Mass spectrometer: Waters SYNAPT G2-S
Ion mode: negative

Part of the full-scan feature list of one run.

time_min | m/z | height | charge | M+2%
1.20 | 110.025 | 6.3e3 | - | -
1.24 | 180.067 | 2.9e4 | 1 | -
1.24 | 383.122 | 6.0e3 | 1 | -
1.24 | 333.143 | 5.8e3 | 1 | -
1.24 | 202.049 | 4.1e3 | - | -
1.24 | 306.096 | 3.6e3 | 1 | -
1.27 | 242.101 | 4.1e3 | - | -
1.40 | 103.040 | 4.4e3 | - | -
1.42 | 256.117 | 1.7e4 | 1 | 2
1.42 | 393.102 | 5.4e3 | 1 | -
1.44 | 198.075 | 7.9e3 | 1 | -
1.45 | 283.164 | 2.7e4 | 1 | 2
1.45 | 130.088 | 2.6e4 | 1 | -
1.55 | 420.149 | 2.9e4 | 1 | 3
1.55 | 432.112 | 7.3e3 | 1 | -
1.55 | 142.051 | 5.1e3 | - | -
1.57 | 267.073 | 4.8e5 | 1 | 1
1.57 | 557.135 | 6.0e4 | 1 | 4
1.57 | 135.031 | 1.5e4 | 1 | 6
1.57 | 847.195 | 1.3e4 | 1 | 9
1.57 | 325.032 | 4.7e3 | 1 | 37
1.57 | 710.209 | 4.7e3 | 1 | 12
1.59 | 625.121 | 7.7e3 | 1 | -
1.59 | 582.201 | 5.6e3 | 1 | 7
1.60 | 335.060 | 1.7e4 | 1 | 3
1.62 | 282.084 | 8.4e3 | 1 | -
1.68 | 429.125 | 2.9e4 | 1 | 4
1.68 | 497.112 | 1.0e4 | 1 | 5
1.72 | 383.113 | 4.1e3 | 1 | 7
2.08 | 283.068 | 1.6e4 | 1 | 2
2.08 | 351.055 | 3.8e3 | 1 | -
2.27 | 232.028 | 3.8e3 | - | -
2.33 | 134.047 | 4.1e3 | - | -
2.60 | 164.072 | 7.2e4 | 1 | 1
2.60 | 351.132 | 4.8e4 | 1 | 3
2.60 | 147.045 | 1.2e4 | 1 | 1
2.60 | 538.192 | 4.0e3 | 1 | -
2.60 | 555.093 | 3.8e3 | 1 | 9
2.61 | 232.059 | 2.8e4 | 1 | 2
2.61 | 294.029 | 5.5e3 | 1 | -
2.61 | 487.106 | 4.9e3 | 1 | 4
2.61 | 419.119 | 3.7e3 | 1 | -
3.05 | 662.155 | 1.6e4 | 1 | 14
3.05 | 684.136 | 5.4e3 | 1 | 18
3.05 | 330.574 | 3.8e3 | 2 | -
3.07 | 218.103 | 3.1e4 | 1 | 2
3.07 | 286.090 | 1.2e4 | 1 | -
3.07 | 308.072 | 3.7e3 | 1 | -
3.07 | 88.040 | 3.5e3 | - | -
3.30 | 134.047 | 6.2e3 | - | -
3.47 | 181.051 | 7.9e3 | 1 | -
3.65 | 203.083 | 3.3e4 | 1 | -
3.65 | 271.070 | 2.0e4 | 1 | 1
3.65 | 225.064 | 9.7e3 | 1 | 2
3.65 | 293.052 | 4.1e3 | 1 | -
3.91 | 415.231 | 4.9e3 | 1 | -
4.01 | 272.016 | 7.6e3 | 1 | -
4.01 | 138.056 | 6.9e3 | 1 | -
4.01 | 204.028 | 6.2e3 | 1 | -
4.24 | 134.048 | 3.7e3 | - | -
4.38 | 211.019 | 5.4e3 | 1 | 6
4.56 | 112.986 | 7.7e3 | - | -
4.58 | 316.947 | 4.4e3 | - | -
5.18 | 743.403 | 4.5e3 | 1 | 8
5.21 | 174.956 | 8.7e3 | - | -
5.23 | 248.960 | 5.9e3 | - | -
5.34 | 211.018 | 4.2e3 | 1 | 10
5.43 | 202.108 | 1.1e4 | 1 | -
5.52 | 195.064 | 5.0e3 | - | -
5.56 | 240.085 | 4.1e3 | - | -
5.58 | 172.098 | 7.6e3 | 1 | -
5.72 | 236.093 | 4.5e3 | - | -
5.92 | 379.212 | 4.1e3 | 1 | -
5.99 | 163.034 | 6.5e3 | 1 | 4
6.12 | 321.043 | 6.9e4 | 1 | 5
6.12 | 343.025 | 7.3e3 | 1 | -
6.12 | 337.038 | 5.5e3 | 1 | 7
6.21 | 530.278 | 7.5e3 | 1 | -
6.23 | 359.124 | 1.2e4 | 1 | -
6.23 | 297.134 | 8.7e3 | 1 | -
6.23 | 381.106 | 4.8e3 | - | -
6.26 | 165.979 | 1.5e4 | - | -
6.26 | 360.238 | 1.2e4 | 1 | -
6.27 | 241.073 | 1.6e4 | 1 | -
6.32 | 209.079 | 1.9e4 | 1 | -
6.32 | 187.098 | 1.6e4 | 1 | -
6.32 | 277.066 | 4.6e3 | - | -
6.32 | 125.097 | 3.6e3 | - | -
6.34 | 377.069 | 3.9e3 | 1 | -
6.38 | 360.238 | 6.6e4 | 1 | -
6.38 | 428.225 | 1.3e4 | 1 | -
6.39 | 360.148 | 2.3e4 | 1 | -
6.39 | 316.213 | 4.5e3 | - | -
6.44 | 381.228 | 4.0e3 | - | -
6.47 | 786.231 | 7.2e3 | 1 | 15
6.47 | 598.237 | 3.6e3 | - | -
6.49 | 514.283 | 3.4e6 | 1 | 7
6.49 | 582.270 | 2.3e5 | 1 | 8
6.49 | 1051.552 | 7.5e4 | 1 | 22
6.49 | 650.257 | 1.9e4 | 1 | 13
6.49 | 718.244 | 1.3e4 | 1 | 12
6.49 | 1119.539 | 8.5e3 | 1 | 27
6.49 | 572.241 | 6.7e3 | 1 | 34
6.49 | 644.239 | 4.4e3 | 1 | 11
6.49 | 1029.571 | 3.9e3 | - | -
6.51 | 512.308 | 6.7e3 | 1 | -
6.51 | 171.103 | 3.9e3 | - | -
6.52 | 360.238 | 6.7e3 | 1 | -
6.58 | 648.242 | 9.4e3 | 1 | -
6.59 | 716.229 | 7.1e3 | 1 | 7
6.62 | 134.061 | 3.9e3 | - | -
6.64 | 498.289 | 2.4e4 | 1 | -
6.64 | 313.119 | 6.2e3 | - | -
6.66 | 253.051 | 1.7e4 | - | -
6.66 | 1047.523 | 4.7e3 | 1 | 30
6.67 | 512.268 | 9.8e5 | 1 | -
6.67 | 580.255 | 5.8e4 | 1 | -
6.67 | 515.270 | 1.3e4 | - | -
6.67 | 784.216 | 4.5e3 | 1 | -
6.71 | 248.961 | 4.2e3 | 1 | -
6.74 | 213.113 | 6.6e4 | 1 | -
6.74 | 281.101 | 1.9e4 | 1 | 2
6.76 | 134.061 | 4.1e3 | - | -
6.78 | 496.272 | 9.7e3 | 1 | -
6.82 | 313.119 | 1.8e4 | 1 | -
6.82 | 544.293 | 8.0e3 | 1 | -
6.86 | 360.238 | 4.5e3 | 1 | -
6.87 | 566.275 | 5.6e4 | 1 | 9
6.87 | 201.113 | 1.2e4 | 1 | -
6.87 | 223.095 | 9.0e3 | - | -
6.87 | 634.262 | 5.9e3 | - | -
6.87 | 702.248 | 4.8e3 | - | -
6.89 | 498.288 | 6.4e5 | 1 | 6
6.91 | 496.272 | 1.0e4 | 1 | -
6.91 | 252.088 | 7.1e3 | 1 | -
6.91 | 1035.557 | 5.9e3 | 1 | 20
6.92 | 582.270 | 1.8e5 | 1 | 7
6.92 | 1051.553 | 1.6e5 | 1 | 20
6.92 | 1119.539 | 1.6e4 | 1 | 30
6.92 | 1030.574 | 7.8e3 | - | -
6.92 | 515.244 | 5.8e3 | - | -
6.92 | 572.241 | 5.5e3 | 1 | 44
6.92 | 1187.525 | 5.3e3 | - | -
6.92 | 484.273 | 3.9e3 | - | -
6.92 | 598.237 | 3.5e3 | 1 | -
6.94 | 514.283 | 4.7e6 | 1 | 7
6.94 | 650.256 | 2.4e4 | 1 | 10
6.94 | 718.243 | 1.2e4 | 1 | 10
6.96 | 786.230 | 6.8e3 | 1 | 9
7.02 | 203.065 | 2.1e4 | 1 | 4
7.02 | 162.026 | 1.5e4 | 1 | 5
7.02 | 510.251 | 9.8e3 | 1 | -
7.02 | 365.233 | 4.4e3 | 1 | -
7.04 | 257.176 | 3.6e3 | - | -
7.06 | 496.272 | 7.4e4 | 1 | -
7.06 | 564.260 | 7.4e3 | 1 | -
7.07 | 223.055 | 9.0e3 | - | -
7.07 | 179.028 | 4.9e3 | - | -
7.07 | 566.275 | 4.7e3 | 1 | -
7.09 | 342.228 | 3.6e3 | 1 | -
7.12 | 165.979 | 1.6e5 | 1 | 6
7.12 | 335.101 | 7.8e3 | 1 | -
7.12 | 313.119 | 6.3e3 | - | -
7.12 | 269.130 | 5.7e3 | 1 | -
7.12 | 134.007 | 5.5e3 | - | -
7.12 | 394.887 | 4.1e3 | 1 | 67
7.17 | 487.236 | 8.3e3 | 1 | -
7.19 | 112.986 | 5.2e3 | - | -
7.19 | 335.058 | 3.6e3 | - | -
7.22 | 361.201 | 4.2e4 | 1 | -
7.22 | 429.188 | 1.4e4 | 1 | 4
7.22 | 269.045 | 1.3e4 | 1 | -
7.22 | 515.267 | 3.7e3 | 1 | -
7.26 | 174.956 | 6.0e3 | - | -
7.26 | 248.960 | 3.9e3 | 1 | -
7.31 | 365.232 | 9.9e3 | - | -
7.32 | 215.129 | 1.2e4 | - | -
7.32 | 237.111 | 8.2e3 | 1 | -
7.35 | 393.263 | 6.0e3 | - | -
7.35 | 517.282 | 4.8e3 | 1 | -
7.35 | 547.289 | 4.4e3 | 1 | -
7.35 | 313.119 | 4.0e3 | - | -
7.37 | 649.357 | 3.6e3 | 1 | -
7.37 | 770.235 | 3.5e3 | 1 | 9
7.39 | 498.288 | 5.0e5 | 1 | 7
7.39 | 566.275 | 5.0e4 | 1 | 9
7.39 | 634.262 | 8.4e3 | 1 | -
7.39 | 517.315 | 6.1e3 | 1 | -
7.39 | 702.248 | 5.5e3 | 1 | 12
7.39 | 585.302 | 4.2e3 | 1 | -
7.42 | 464.182 | 4.5e3 | 1 | -
7.47 | 242.176 | 1.2e4 | - | -
7.49 | 313.119 | 1.6e4 | 1 | -
7.51 | 531.297 | 8.2e3 | 1 | 13
7.51 | 335.100 | 5.3e3 | 1 | -
7.54 | 492.277 | 4.0e3 | 1 | -
7.55 | 464.181 | 5.3e3 | 1 | -
7.57 | 285.126 | 1.8e4 | 1 | -
7.57 | 391.211 | 8.0e3 | 1 | -
7.59 | 363.217 | 6.5e3 | 1 | -
